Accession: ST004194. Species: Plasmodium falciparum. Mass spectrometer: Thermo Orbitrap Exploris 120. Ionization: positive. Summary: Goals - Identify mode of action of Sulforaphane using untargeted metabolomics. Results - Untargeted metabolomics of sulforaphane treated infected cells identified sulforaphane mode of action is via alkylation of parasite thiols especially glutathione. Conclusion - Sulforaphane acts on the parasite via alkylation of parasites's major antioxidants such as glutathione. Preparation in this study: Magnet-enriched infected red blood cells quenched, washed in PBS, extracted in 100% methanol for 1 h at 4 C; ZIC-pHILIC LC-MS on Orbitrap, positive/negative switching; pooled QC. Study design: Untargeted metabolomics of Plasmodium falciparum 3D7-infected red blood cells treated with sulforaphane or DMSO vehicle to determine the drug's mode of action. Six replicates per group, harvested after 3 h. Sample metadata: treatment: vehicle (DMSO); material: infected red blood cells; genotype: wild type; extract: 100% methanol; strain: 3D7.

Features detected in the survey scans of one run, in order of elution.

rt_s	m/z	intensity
468	329.182	9.9e5
468	212.088	6.4e5
468	340.245	6.4e5
468	381.177	5.6e5
468	489.767	5.3e5
468	923.399	4.9e5
468	192.138	4.8e5
468	227.168	4.3e5
468	567.281	4.2e5
468	790.844	3.9e5
468	307.212	3.3e5
468	294.155	2.3e5
468	192.123	2.2e5
469	244.111	9.8e5
469	511.288	7.8e5
469	855.476	4.4e5
469	239.088	4.2e5
469	349.274	3.0e5
469	671.795	2.9e5
470	452.322	5.5e5
470	948.374	4.9e5
470	1026.715	3.9e5
470	711.278	2.7e5
470	343.307	2.5e5
470	184.073	2.3e5
471	225.132	6.1e5
471	213.094	3.8e5
471	924.400	3.5e5
471	760.221	3.2e5
472	880.382	5.7e5
472	797.843	3.2e5
472	435.332	2.6e5
472	235.075	5.7e5
472	679.549	5.2e5
472	679.481	4.8e5
472	972.670	2.9e5
472	557.239	2.2e5
473	239.094	1.3e6
473	319.140	6.1e5
473	855.601	5.1e5
473	231.134	4.2e5
473	270.148	3.7e5
473	231.251	3.2e5
473	212.105	2.4e5
474	393.311	3.5e5
474	129.102	3.3e5
474	809.589	3.0e5
475	102.128	1.2e6
475	88.076	7.5e5
475	213.094	4.1e5
475	349.274	3.7e5
475	356.254	3.6e5
476	302.125	8.6e5
476	760.758	5.3e5
476	383.138	4.1e5
476	168.077	3.9e5
476	343.296	3.3e5
476	453.315	2.8e5
477	182.190	3.0e5
477	187.126	2.7e5
478	684.883	6.0e5
478	279.093	2.8e5
479	182.104	7.2e5
479	679.550	5.0e5
479	360.180	3.0e5
479	965.393	2.9e5
479	74.060	2.5e5
480	498.402	2.1e6
480	138.043	1.2e6
480	453.327	7.6e5
480	239.132	6.3e5
480	684.282	6.2e5
480	137.049	5.7e5
480	739.282	5.1e5
480	212.090	5.1e5
480	213.087	3.9e5
480	343.173	3.0e5
480	170.140	2.9e5
480	331.252	2.7e5
480	198.149	2.3e5
481	375.145	2.3e6
481	499.187	2.0e6
481	475.326	2.0e6
481	328.190	1.3e6
481	137.042	5.4e5
481	651.339	4.9e5
481	292.133	2.2e5
482	273.084	8.2e5
482	760.646	7.5e5
482	239.136	5.4e5
482	581.341	5.3e5
482	820.848	4.8e5
482	684.382	4.1e5
482	537.166	4.0e5
482	916.448	2.7e5
482	343.307	2.2e5
482	239.092	1.1e6
482	145.133	9.6e5
482	144.102	8.1e5
482	940.898	5.5e5
482	453.372	3.2e5
482	307.212	2.8e5
482	76.076	2.4e5
482	112.050	2.2e5
483	926.391	5.9e5
483	845.343	4.9e5
483	453.193	4.9e5
484	471.354	2.0e6
484	684.582	8.2e5
484	515.161	7.0e5
485	738.289	1.1e6
485	753.259	7.3e5
485	452.199	5.7e5
485	964.393	5.6e5
485	855.475	5.2e5
485	855.726	3.3e5
485	734.278	3.0e5
486	88.076	6.3e5
486	213.095	4.5e5
486	297.159	4.1e5
486	855.852	4.0e5
486	566.428	3.5e5
486	432.183	3.5e5
486	684.784	2.9e5
486	818.367	2.8e5
486	726.289	2.5e5
487	79.479	2.2e6
487	760.089	5.2e5
487	477.133	2.5e5
488	977.383	4.6e5
488	239.181	4.1e5
488	221.092	2.6e5
489	239.088	2.3e6
489	337.679	2.3e6
489	144.102	2.0e6
489	760.424	1.4e6
489	159.149	8.1e5
489	821.349	5.9e5
489	239.044	5.7e5
489	940.897	5.0e5
489	245.186	4.7e5
489	927.394	3.2e5
489	625.237	3.0e5
490	477.175	1.1e6
490	836.353	1.0e6
490	686.201	6.6e5
490	221.096	4.1e5
490	698.255	3.8e5
490	80.037	2.6e5
490	616.178	2.6e5
491	465.274	2.1e6
491	288.093	5.8e5
491	760.869	5.6e5
491	781.851	5.5e5
491	477.254	4.9e5
491	853.328	4.8e5
491	957.398	3.3e5
491	674.352	3.2e5
491	477.272	2.9e5
492	239.084	1.5e6
492	899.901	5.6e5
492	422.178	4.8e5
492	698.544	3.3e5
492	684.683	7.2e5
493	760.759	1.5e6
493	105.934	6.9e5
493	855.351	6.8e5
493	939.897	6.4e5
493	855.225	6.2e5
493	285.120	3.4e5
494	1033.436	1.5e6
494	372.196	1.1e6
494	242.099	6.0e5
494	964.894	5.5e5
494	472.357	5.5e5
495	835.853	1.9e6
495	481.206	9.8e5
495	760.535	9.7e5
495	760.311	9.2e5
495	79.590	7.9e5
495	240.117	7.8e5
496	239.134	1.9e6
496	956.402	1.3e6
496	1032.769	8.4e5
497	203.086	1.7e6
497	242.114	1.2e6
497	1033.770	1.1e6
497	481.196	9.9e5
497	584.438	7.8e5
497	1033.102	7.3e5
497	272.106	7.3e5
497	152.038	6.0e5
497	99.091	3.7e5
498	940.398	5.6e5
498	99.092	5.6e5
498	466.278	4.8e5
498	119.302	4.0e5
499	477.246	6.7e5
499	957.401	3.7e5
500	239.131	2.0e6
